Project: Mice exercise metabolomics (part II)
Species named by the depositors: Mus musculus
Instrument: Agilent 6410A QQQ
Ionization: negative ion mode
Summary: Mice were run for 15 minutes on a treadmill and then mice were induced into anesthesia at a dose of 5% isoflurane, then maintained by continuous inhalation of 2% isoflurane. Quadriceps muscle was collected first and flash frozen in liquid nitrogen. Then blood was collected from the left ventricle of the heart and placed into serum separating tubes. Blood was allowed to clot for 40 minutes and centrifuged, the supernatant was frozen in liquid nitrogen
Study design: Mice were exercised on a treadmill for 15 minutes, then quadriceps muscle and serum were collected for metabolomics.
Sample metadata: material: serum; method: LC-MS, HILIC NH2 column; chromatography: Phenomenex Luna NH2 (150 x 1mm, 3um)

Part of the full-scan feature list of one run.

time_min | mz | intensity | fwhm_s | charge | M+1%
26.89 | 253.024 | 1.3e3 | 41 | - | -
26.89 | 529.294 | 1.1e3 | 72 | - | -
26.89 | 435.285 | 9.7e2 | 14 | - | -
26.89 | 423.279 | 9.2e2 | 18 | - | -
26.89 | 304.175 | 7.5e2 | 20 | - | -
26.89 | 330.092 | 7.5e2 | 8 | - | -
26.89 | 415.186 | 7.0e2 | 14 | - | -
26.91 | 470.261 | 1.4e3 | 46 | - | -
26.91 | 390.260 | 1.4e3 | 33 | - | -
26.91 | 459.314 | 1.1e3 | 10 | - | -
26.91 | 345.099 | 1.1e3 | 9 | - | -
26.91 | 434.299 | 1.1e3 | 14 | - | -
26.91 | 504.289 | 9.9e2 | 61 | - | -
26.91 | 418.243 | 8.5e2 | 9 | - | -
26.91 | 347.219 | 7.9e2 | 11 | - | -
26.93 | 299.830 | 1.7e3 | 6 | - | -
26.93 | 280.992 | 1.3e3 | 19 | - | -
26.93 | 663.362 | 1.3e3 | 35 | - | -
26.93 | 637.361 | 1.1e3 | 10 | - | -
26.93 | 490.291 | 9.0e2 | 6 | - | -
26.93 | 531.292 | 8.0e2 | 23 | - | -
26.93 | 250.050 | 7.6e2 | 10 | - | -
26.93 | 591.340 | 7.4e2 | 9 | - | -
26.94 | 444.981 | 1.7e3 | 10 | - | -
26.94 | 330.983 | 1.7e3 | 10 | - | -
26.94 | 447.278 | 1.4e3 | 38 | - | -
26.94 | 285.054 | 1.3e3 | 38 | - | -
26.94 | 513.302 | 1.3e3 | 13 | - | -
26.94 | 248.050 | 1.3e3 | 28 | - | -
26.94 | 177.048 | 1.3e3 | 20 | - | -
26.94 | 517.284 | 1.0e3 | 13 | - | -
26.94 | 479.278 | 9.3e2 | 22 | - | -
26.94 | 271.089 | 8.7e2 | 16 | - | -
26.94 | 316.068 | 7.7e2 | 15 | - | -
26.94 | 347.096 | 7.6e2 | 14 | - | -
26.94 | 419.217 | 7.2e2 | 17 | - | -
26.96 | 380.982 | 1.9e3 | 9 | - | -
26.96 | 271.170 | 1.1e3 | 9 | - | -
26.96 | 502.269 | 1.0e3 | 30 | - | -
26.96 | 519.283 | 9.7e2 | 12 | - | -
26.96 | 313.916 | 9.4e2 | 7 | - | -
26.96 | 236.184 | 8.8e2 | 20 | - | -
26.96 | 545.297 | 7.8e2 | 25 | - | -
26.96 | 609.358 | 7.0e2 | 19 | - | -
26.98 | 501.272 | 1.8e3 | 67 | - | -
26.98 | 494.976 | 1.7e3 | 11 | - | -
26.98 | 519.276 | 1.4e3 | 49 | - | -
26.98 | 594.965 | 1.3e3 | 17 | - | -
26.98 | 407.288 | 1.2e3 | 9 | - | -
26.98 | 271.164 | 1.2e3 | 23 | - | -
26.98 | 289.915 | 1.1e3 | 32 | - | -
26.98 | 326.029 | 1.1e3 | 18 | - | -
26.98 | 472.258 | 8.5e2 | 33 | - | -
26.98 | 592.322 | 7.1e2 | 11 | - | -
26.98 | 347.214 | 7.1e2 | 10 | - | -
26.98 | 234.007 | 7.1e2 | 24 | - | -
26.99 | 197.814 | 1.8e3 | 28 | - | -
26.99 | 174.065 | 1.8e3 | 46 | - | -
26.99 | 447.282 | 1.3e3 | 9 | - | -
26.99 | 544.971 | 1.2e3 | 13 | - | -
26.99 | 473.281 | 1.0e3 | 6 | - | -
26.99 | 558.331 | 7.2e2 | 5 | - | -
26.99 | 235.117 | 7.0e2 | 5 | - | -
27.01 | 171.145 | 1.5e3 | 22 | - | -
27.01 | 644.964 | 1.4e3 | 10 | - | -
27.01 | 116.968 | 1.1e3 | 50 | - | -
27.01 | 486.264 | 1.0e3 | 25 | - | -
27.01 | 117.007 | 9.0e2 | 13 | - | -
27.01 | 480.978 | 8.9e2 | 16 | - | -
27.01 | 491.278 | 8.2e2 | 39 | - | -
27.01 | 448.278 | 8.2e2 | 9 | - | -
27.01 | 599.381 | 8.1e2 | 13 | - | -
27.01 | 458.227 | 8.0e2 | 28 | - | -
27.01 | 580.971 | 7.9e2 | 6 | - | -
27.01 | 217.106 | 7.4e2 | 7 | - | -
27.01 | 530.969 | 7.3e2 | 10 | - | -
27.03 | 221.849 | 1.5e3 | 34 | - | -
27.03 | 192.076 | 1.5e3 | 25 | - | -
27.03 | 515.288 | 1.5e3 | 36 | - | -
27.03 | 263.060 | 1.2e3 | 41 | - | -
27.03 | 607.386 | 1.0e3 | 36 | - | -
27.03 | 679.369 | 7.8e2 | 62 | - | -
27.03 | 331.110 | 7.8e2 | 24 | - | -
27.03 | 527.286 | 7.5e2 | 44 | - | -
27.03 | 274.887 | 7.5e2 | 15 | - | -
27.04 | 635.361 | 1.9e3 | 59 | - | -
27.04 | 171.143 | 1.5e3 | 7 | - | -
27.04 | 195.818 | 1.2e3 | 23 | - | -
27.04 | 259.825 | 1.2e3 | 29 | - | -
27.04 | 637.353 | 1.1e3 | 17 | - | -
27.04 | 290.913 | 1.1e3 | 82 | - | -
27.04 | 434.302 | 1.0e3 | 25 | - | -
27.04 | 460.243 | 9.9e2 | 18 | - | -
27.04 | 465.289 | 9.6e2 | 26 | - | -
27.04 | 260.927 | 8.9e2 | 17 | - | -
27.04 | 199.176 | 8.8e2 | 21 | - | -
27.04 | 591.334 | 7.4e2 | 11 | - | -
27.04 | 313.912 | 7.1e2 | 6 | - | -
27.04 | 332.150 | 7.1e2 | 13 | - | -
27.06 | 581.373 | 1.3e3 | 47 | - | -
